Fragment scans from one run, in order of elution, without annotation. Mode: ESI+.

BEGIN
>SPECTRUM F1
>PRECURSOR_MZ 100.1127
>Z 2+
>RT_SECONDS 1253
(55.0551 588)
(83.0863 1000)
(100.1127 376)
END

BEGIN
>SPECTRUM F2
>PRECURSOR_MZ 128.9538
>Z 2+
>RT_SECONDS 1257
(62.9827 236)
(71.2806 22)
(71.2942 24)
(77.5125 31)
(77.5450 21)
(77.5570 26)
(77.6276 27)
(84.8440 21)
(107.8650 28)
(128.9538 1000)
END

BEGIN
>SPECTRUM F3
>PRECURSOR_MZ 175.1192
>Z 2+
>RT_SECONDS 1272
(60.0565 329)
(70.0660 768)
(71.1984 23)
(77.5305 23)
(81.1214 22)
(116.0709 305)
(130.0975 94)
(153.9599 23)
(158.0928 98)
(175.1192 1000)
END

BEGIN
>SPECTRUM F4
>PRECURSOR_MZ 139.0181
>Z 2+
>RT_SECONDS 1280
(56.9656 1000)
(58.9324 110)
(70.6915 100)
(74.2846 94)
(74.3672 94)
(96.2202 108)
(107.8696 114)
(107.8767 107)
(121.7768 94)
(153.9888 133)
END

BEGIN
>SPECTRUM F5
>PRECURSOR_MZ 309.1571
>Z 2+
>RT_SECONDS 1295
(58.0660 40)
(129.0268 26)
(173.0523 41)
(181.0492 63)
(202.5884 53)
(225.0757 212)
(275.0910 161)
(279.6203 778)
(309.1570 1000)
(334.1648 30)
END

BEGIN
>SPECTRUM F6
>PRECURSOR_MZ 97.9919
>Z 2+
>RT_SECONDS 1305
(56.9657 1000)
(68.1299 36)
(70.9961 33)
(71.0716 33)
(71.1511 34)
(74.1756 33)
(77.2994 33)
(77.3906 34)
(77.4404 41)
(77.4457 34)
END

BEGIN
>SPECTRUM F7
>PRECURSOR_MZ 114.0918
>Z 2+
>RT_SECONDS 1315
(64.4163 15)
(69.0705 44)
(71.0852 16)
(74.0975 15)
(79.0551 96)
(84.5399 14)
(84.6152 14)
(96.0814 41)
(96.2250 13)
(114.0916 1000)
END

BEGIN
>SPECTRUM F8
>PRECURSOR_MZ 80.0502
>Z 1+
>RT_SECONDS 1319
(53.0395 16)
(80.0502 1000)
END

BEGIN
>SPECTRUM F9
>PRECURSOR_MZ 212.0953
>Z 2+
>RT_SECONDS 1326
(58.0660 62)
(59.0500 10)
(72.0815 37)
(88.0764 16)
(90.0919 27)
(123.0110 31)
(168.0690 11)
(212.0952 1000)
END

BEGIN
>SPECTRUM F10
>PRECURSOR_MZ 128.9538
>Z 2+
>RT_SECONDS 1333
(62.9827 157)
(71.0416 21)
(74.1643 25)
(77.3918 22)
(77.4216 26)
(77.6152 20)
(84.6485 23)
(96.2322 27)
(107.8838 23)
(128.9538 1000)
END

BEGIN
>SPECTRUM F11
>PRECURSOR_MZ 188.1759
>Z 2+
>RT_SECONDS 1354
(58.0661 31)
(72.0815 1000)
(77.4878 33)
(80.9730 34)
(84.6660 39)
(84.6836 31)
(100.0762 663)
(117.1025 225)
(171.1492 486)
(188.1758 715)
END

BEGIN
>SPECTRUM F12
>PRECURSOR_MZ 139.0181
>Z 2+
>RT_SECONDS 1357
(54.1301 98)
(56.9656 1000)
(67.3879 94)
(76.4609 89)
(76.4961 103)
(76.7578 94)
(77.9450 87)
(83.5520 88)
(96.2290 106)
(121.7921 104)
END

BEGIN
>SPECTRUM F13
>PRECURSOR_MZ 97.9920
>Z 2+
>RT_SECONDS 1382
(56.9657 1000)
(68.2426 41)
(71.1070 47)
(71.1155 33)
(74.1005 32)
(74.1229 33)
(74.1650 50)
(77.4244 43)
(107.7031 39)
(107.8885 34)
END

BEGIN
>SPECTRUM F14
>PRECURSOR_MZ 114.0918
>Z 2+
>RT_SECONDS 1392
(69.0707 54)
(77.0893 13)
(77.1335 14)
(79.0551 58)
(84.2796 12)
(84.3027 12)
(96.0814 40)
(107.3018 12)
(114.0917 1000)
(121.8008 14)
END

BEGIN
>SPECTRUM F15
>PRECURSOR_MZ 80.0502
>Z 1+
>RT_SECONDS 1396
(53.0395 18)
(80.0502 1000)
END

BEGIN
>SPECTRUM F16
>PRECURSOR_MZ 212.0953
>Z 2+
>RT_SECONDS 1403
(58.0660 46)
(72.0816 41)
(88.0764 14)
(90.0919 27)
(123.0113 30)
(168.0692 10)
(212.0953 1000)
END

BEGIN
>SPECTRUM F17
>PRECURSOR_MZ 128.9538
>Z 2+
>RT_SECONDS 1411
(58.9386 26)
(62.9825 180)
(74.1958 33)
(74.2615 25)
(74.2886 29)
(77.3908 28)
(77.4560 34)
(80.8934 26)
(84.6560 26)
(128.9537 1000)
END

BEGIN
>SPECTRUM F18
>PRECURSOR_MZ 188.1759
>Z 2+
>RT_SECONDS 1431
(72.0816 1000)
(80.8479 30)
(84.5617 28)
(84.6463 24)
(84.8083 24)
(100.0763 586)
(117.1027 160)
(171.1496 403)
(181.9077 27)
(188.1759 559)
END

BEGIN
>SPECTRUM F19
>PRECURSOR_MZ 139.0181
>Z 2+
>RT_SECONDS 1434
(56.9657 1000)
(70.6922 98)
(74.0676 91)
(74.2863 76)
(77.3181 74)
(77.7584 67)
(84.6633 74)
(86.3570 71)
(154.0277 80)
(154.0426 73)
END

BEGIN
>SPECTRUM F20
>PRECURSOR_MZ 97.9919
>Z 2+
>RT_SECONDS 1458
(56.9657 1000)
(68.1954 30)
(70.9619 37)
(71.0450 36)
(71.0558 30)
(71.0633 34)
(71.1436 38)
(74.1208 39)
(96.2284 32)
(107.8831 36)
END

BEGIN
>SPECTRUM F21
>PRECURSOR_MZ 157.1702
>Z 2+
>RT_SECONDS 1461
(55.0551 15)
(56.9657 47)
(58.0660 486)
(71.0881 16)
(74.1441 16)
(77.4108 16)
(88.5856 16)
(140.1435 408)
(153.8897 15)
(157.1701 1000)
END

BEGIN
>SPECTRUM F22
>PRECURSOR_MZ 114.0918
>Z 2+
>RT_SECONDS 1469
(55.0551 13)
(67.0553 11)
(69.0708 61)
(71.1869 11)
(79.0551 70)
(84.4930 11)
(84.6243 11)
(86.3625 11)
(96.0813 48)
(114.0917 1000)
END

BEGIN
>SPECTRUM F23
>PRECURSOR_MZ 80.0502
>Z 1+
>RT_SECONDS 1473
(53.0394 16)
(80.0502 1000)
END

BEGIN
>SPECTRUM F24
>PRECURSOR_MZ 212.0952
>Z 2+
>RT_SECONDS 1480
(58.0660 45)
(59.0499 8)
(72.0815 36)
(88.0764 14)
(90.0920 26)
(123.0112 28)
(168.0688 10)
(212.0952 1000)
END

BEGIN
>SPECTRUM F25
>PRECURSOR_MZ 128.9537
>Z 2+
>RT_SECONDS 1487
(62.9826 190)
(70.9228 21)
(77.0971 24)
(77.1594 22)
(77.1644 21)
(77.1981 23)
(80.6255 23)
(96.2279 23)
(97.2240 23)
(128.9537 1000)
END

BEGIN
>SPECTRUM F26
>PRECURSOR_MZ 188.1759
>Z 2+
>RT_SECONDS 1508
(68.3118 32)
(71.2273 35)
(72.0816 1000)
(77.5185 32)
(84.7213 31)
(100.0762 691)
(107.8681 35)
(117.1025 163)
(171.1494 501)
(188.1759 484)
END

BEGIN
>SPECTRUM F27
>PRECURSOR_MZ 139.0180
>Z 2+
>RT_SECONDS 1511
(54.1246 126)
(56.9657 1000)
(71.0744 107)
(74.1301 114)
(77.3982 109)
(77.4037 118)
(84.6084 128)
(86.3572 107)
(97.4484 110)
(102.3732 107)
END

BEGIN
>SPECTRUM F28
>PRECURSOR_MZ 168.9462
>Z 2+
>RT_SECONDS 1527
(62.9825 27)
(77.0701 22)
(77.1463 29)
(86.3585 22)
(92.6101 22)
(121.7830 22)
(128.9538 1000)
(134.0605 33)
(152.0708 124)
(153.7781 25)
END

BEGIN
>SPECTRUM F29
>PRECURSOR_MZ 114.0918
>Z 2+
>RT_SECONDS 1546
(69.0706 56)
(71.1334 10)
(71.1430 13)
(71.1487 10)
(74.2037 11)
(77.4660 11)
(79.0550 66)
(88.6501 11)
(96.0815 45)
(114.0917 1000)
END

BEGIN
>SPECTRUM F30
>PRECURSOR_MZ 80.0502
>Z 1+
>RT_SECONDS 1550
(53.0395 13)
(80.0502 1000)
END

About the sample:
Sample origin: Homo sapiens
MS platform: Thermo Q Exactive HF hybrid Orbitrap
Material: feces
Clinical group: not peanut allergic (tolerant)
Sample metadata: allergic infant: Tolerant 8 yrs; chromatography: HILIC; SeQuant ZIC-pHILIC (150 x 2.1 mm,5um)
Title: Stool global metabolite levels in peanut allergy (Part 2)
